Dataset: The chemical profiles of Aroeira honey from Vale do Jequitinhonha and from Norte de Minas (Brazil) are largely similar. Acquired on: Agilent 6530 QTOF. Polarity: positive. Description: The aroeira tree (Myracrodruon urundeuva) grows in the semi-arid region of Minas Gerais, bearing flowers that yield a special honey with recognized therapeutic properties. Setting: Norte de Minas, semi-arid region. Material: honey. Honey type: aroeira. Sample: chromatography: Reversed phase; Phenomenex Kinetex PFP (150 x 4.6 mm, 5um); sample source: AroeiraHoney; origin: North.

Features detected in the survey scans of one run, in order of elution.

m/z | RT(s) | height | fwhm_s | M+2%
257.103 | 712 | 1.4e3 | 4 | -
186.144 | 712 | 1.4e3 | 12 | -
195.063 | 712 | 1.3e3 | 6 | -
265.101 | 712 | 1.2e3 | 3 | -
193.157 | 712 | 1.1e3 | 4 | -
148.110 | 712 | 4.2e3 | 92 | -
428.226 | 712 | 3.4e3 | 5 | -
454.197 | 712 | 1.7e3 | 5 | -
297.027 | 712 | 1.6e3 | 4 | -
263.123 | 712 | 1.2e3 | 5 | -
158.151 | 713 | 3.7e3 | 35 | -
270.146 | 713 | 2.0e3 | 6 | -
223.127 | 713 | 1.4e3 | 8 | -
394.161 | 713 | 1.3e3 | 3 | -
137.057 | 713 | 4.4e3 | 6 | -
121.061 | 713 | 3.2e3 | 13 | -
581.277 | 713 | 2.9e3 | 4 | -
265.020 | 713 | 1.6e3 | 16 | -
201.119 | 713 | 1.5e3 | 17 | -
244.939 | 714 | 2.0e3 | 28 | -
279.060 | 714 | 1.9e3 | 8 | -
303.142 | 714 | 1.8e3 | 12 | -
576.325 | 714 | 1.5e3 | 3 | -
120.080 | 714 | 1.3e3 | 9 | -
151.072 | 714 | 1.1e3 | 15 | -
253.138 | 714 | 4.1e3 | 7 | -
365.109 | 714 | 3.2e3 | 5 | -
405.104 | 714 | 1.8e3 | 5 | -
211.090 | 714 | 1.7e3 | 7 | -
100.930 | 714 | 1.5e3 | 17 | -
137.093 | 714 | 1.4e3 | 23 | -
122.126 | 714 | 1.2e3 | 4 | -
255.118 | 714 | 1.1e3 | 8 | -
421.071 | 714 | 1.0e3 | 5 | -
213.145 | 715 | 3.3e3 | 7 | -
449.788 | 715 | 2.0e3 | 32 | -
228.098 | 715 | 1.6e3 | 5 | -
158.056 | 715 | 1.3e3 | 11 | -
366.119 | 715 | 1.2e3 | 4 | -
405.163 | 715 | 1.1e3 | 5 | -
261.128 | 715 | 1.1e3 | 5 | -
227.130 | 715 | 1.1e3 | 5 | -
445.794 | 715 | 2.8e3 | 64 | -
337.116 | 715 | 2.1e3 | 6 | -
269.100 | 715 | 1.4e3 | 3 | -
201.015 | 715 | 1.4e3 | 7 | -
358.127 | 715 | 1.2e3 | 4 | -
100.954 | 716 | 1.7e3 | 20 | -
325.119 | 716 | 1.7e3 | 5 | -
223.092 | 716 | 1.6e3 | 7 | -
355.166 | 716 | 1.5e3 | 7 | -
165.088 | 716 | 1.3e3 | 7 | -
337.159 | 716 | 1.2e3 | 7 | -
133.096 | 716 | 1.1e3 | 5 | -
441.170 | 716 | 3.9e3 | 5 | -
376.198 | 716 | 1.9e3 | 4 | -
133.048 | 716 | 1.1e3 | 7 | -
455.180 | 717 | 3.3e3 | 5 | -
293.126 | 717 | 3.0e3 | 5 | -
249.107 | 717 | 2.8e3 | 6 | -
441.800 | 717 | 1.8e3 | 8 | -
186.147 | 717 | 1.4e3 | 10 | -
153.091 | 717 | 1.4e3 | 4 | -
185.112 | 717 | 1.3e3 | 3 | -
193.155 | 717 | 1.2e3 | 10 | -
350.231 | 717 | 1.0e3 | 7 | -
123.097 | 717 | 4.0e3 | 74 | -
308.134 | 717 | 1.5e3 | 4 | -
245.076 | 717 | 1.5e3 | 19 | -
143.059 | 717 | 1.4e3 | 35 | -
367.063 | 718 | 4.5e3 | 47 | -
396.178 | 718 | 2.9e3 | 4 | -
348.084 | 718 | 2.1e3 | 9 | -
369.060 | 718 | 1.9e3 | 14 | -
265.141 | 718 | 1.7e3 | 7 | -
339.134 | 718 | 1.4e3 | 3 | -
119.083 | 718 | 1.4e3 | 28 | -
150.124 | 718 | 1.4e3 | 15 | -
151.111 | 718 | 1.2e3 | 4 | -
114.089 | 718 | 1.1e3 | 11 | -
170.994 | 718 | 1.1e3 | 6 | -
316.148 | 718 | 1.8e3 | 5 | -
146.080 | 718 | 1.3e3 | 3 | -
349.106 | 718 | 1.1e3 | 5 | -
121.027 | 719 | 3.1e3 | 17 | -
405.243 | 719 | 2.4e3 | 11 | -
367.101 | 719 | 2.0e3 | 3 | -
159.080 | 719 | 1.9e3 | 31 | -
120.078 | 719 | 1.7e3 | 7 | -
221.113 | 719 | 1.6e3 | 4 | -
153.087 | 719 | 1.5e3 | 4 | -
297.107 | 719 | 3.3e3 | 3 | -
257.115 | 719 | 2.7e3 | 3 | -
176.983 | 719 | 2.3e3 | 4 | -
149.057 | 719 | 2.3e3 | 6 | -
317.120 | 719 | 1.5e3 | 5 | -
150.089 | 719 | 1.4e3 | 6 | -
211.087 | 719 | 1.3e3 | 4 | -
450.159 | 719 | 1.3e3 | 4 | -
427.139 | 719 | 1.2e3 | 9 | -
